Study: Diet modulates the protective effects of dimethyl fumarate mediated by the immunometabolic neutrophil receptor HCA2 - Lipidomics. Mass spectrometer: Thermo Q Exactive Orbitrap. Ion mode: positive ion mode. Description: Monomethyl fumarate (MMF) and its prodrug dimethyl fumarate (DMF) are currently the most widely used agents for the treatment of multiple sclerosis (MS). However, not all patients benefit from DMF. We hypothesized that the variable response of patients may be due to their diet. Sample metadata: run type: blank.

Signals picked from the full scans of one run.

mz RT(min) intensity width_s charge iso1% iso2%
569.942 29.79 2.6e4 21 - - -
845.849 29.79 2.3e4 13 - - -
981.778 29.79 2.3e4 27 - - -
612.880 29.79 2.0e4 15 - - -
1022.823 29.79 1.9e4 11 - - -
1033.048 29.84 2.3e4 44 - - -
874.787 29.84 2.1e4 22 - - -
510.924 29.84 1.8e4 14 - - -
696.823 29.86 2.2e4 52 - - -
715.677 29.86 2.2e4 36 - - -
594.572 29.86 2.0e4 45 - - -
971.800 29.86 1.7e4 13 - - -
760.222 29.88 2.2e4 56 - - -
1082.120 29.88 2.0e4 18 - - -
900.784 29.90 2.5e4 8 - - -
1077.798 29.90 2.1e4 26 - - -
436.898 29.90 1.9e4 63 - - -
1106.743 29.90 1.7e4 15 - - -
680.868 29.92 2.0e4 11 - - -
1145.784 29.92 1.9e4 9 - - -
1167.219 29.92 1.9e4 22 - - -
930.779 29.92 1.8e4 22 - - -
706.727 29.92 1.8e4 16 - - -
799.889 29.92 1.5e4 15 - - -
1020.798 29.94 2.5e4 66 - - -
777.862 29.97 2.2e4 13 - - -
607.611 29.97 2.0e4 22 - - -
1222.276 29.97 1.9e4 14 - - -
761.096 29.97 1.8e4 41 - - -
1166.213 29.99 2.7e4 58 - - -
764.811 29.99 2.5e4 38 - - -
1209.786 29.99 2.5e4 41 - - -
827.711 29.99 2.3e4 274 - - -
713.848 29.99 2.3e4 16 - - -
898.844 29.99 2.2e4 8 - - -
1386.728 29.99 2.1e4 25 - - -
1087.019 29.99 2.0e4 15 - - -
905.834 29.99 1.9e4 11 - - -
1110.152 29.99 1.8e4 17 - - -
608.395 29.99 1.6e4 12 - - -
1087.829 30.01 2.6e4 295 - - -
966.830 30.01 2.2e4 62 - - -
790.853 30.01 2.1e4 51 - - -
655.855 30.01 1.7e4 7 - - -
951.852 30.03 3.7e4 799 - - -
951.044 30.03 3.3e4 766 - - -
1116.773 30.03 3.2e4 275 - - -
1142.807 30.03 3.0e4 90 - - -
911.813 30.03 2.6e4 37 - - -
760.906 30.03 2.4e4 403 - - -
749.683 30.03 1.9e4 9 - - -
1155.814 30.03 1.7e4 5 - - -
723.842 30.06 2.1e4 49 - - -
1195.250 30.06 2.1e4 40 - - -
854.857 30.06 2.0e4 22 - - -
643.529 30.06 2.0e4 53 - - -
638.947 30.06 1.7e4 11 - - -
734.691 30.08 2.4e4 175 - - -
569.943 30.08 2.4e4 11 - - -
1061.805 30.08 1.7e4 23 - - -
526.432 30.10 2.3e4 184 - - -
969.994 30.10 2.0e4 15 - - -
385.179 30.10 1.9e4 35 - - -
1071.837 30.10 1.9e4 43 - - -
857.888 30.10 1.6e4 14 - - -
709.874 30.13 2.7e4 27 - - -
1332.755 30.13 2.4e4 56 - - -
706.935 30.13 1.9e4 24 - - -
1009.811 30.15 2.3e4 18 - - -
469.329 30.15 2.2e4 152 - - -
704.863 30.15 2.1e4 18 - - -
900.798 30.17 2.4e4 112 - - -
846.813 30.17 2.1e4 26 - - -
855.829 30.20 5.2e4 821 - - -
1220.825 30.20 2.4e4 60 - - -
1223.800 30.20 2.3e4 7 - - -
915.830 30.20 2.2e4 30 - - -
636.909 30.20 2.1e4 22 - - -
494.502 30.20 1.9e4 33 - - -
1236.734 30.20 1.8e4 11 - - -
722.864 30.22 2.1e4 8 - - -
1101.035 30.22 2.0e4 41 - - -
878.816 30.22 1.7e4 18 - - -
901.809 30.24 2.3e4 41 - - -
829.084 30.24 2.0e4 14 - - -
1396.758 30.24 2.0e4 11 - - -
638.654 30.24 1.8e4 24 - - -
978.886 30.24 1.5e4 10 - - -
938.845 30.27 3.3e4 683 - - -
850.787 30.27 2.3e4 63 - - -
882.762 30.27 1.8e4 19 - - -
422.882 30.27 1.8e4 39 - - -
896.882 30.29 2.3e4 44 - - -
930.777 30.29 2.2e4 24 - - -
886.768 30.29 1.8e4 11 - - -
825.695 30.29 1.7e4 14 - - -
933.794 30.29 1.7e4 22 - - -
584.474 30.29 1.5e4 12 - - -
507.926 30.31 2.3e4 8 - - -
569.978 30.31 2.1e4 33 - - -
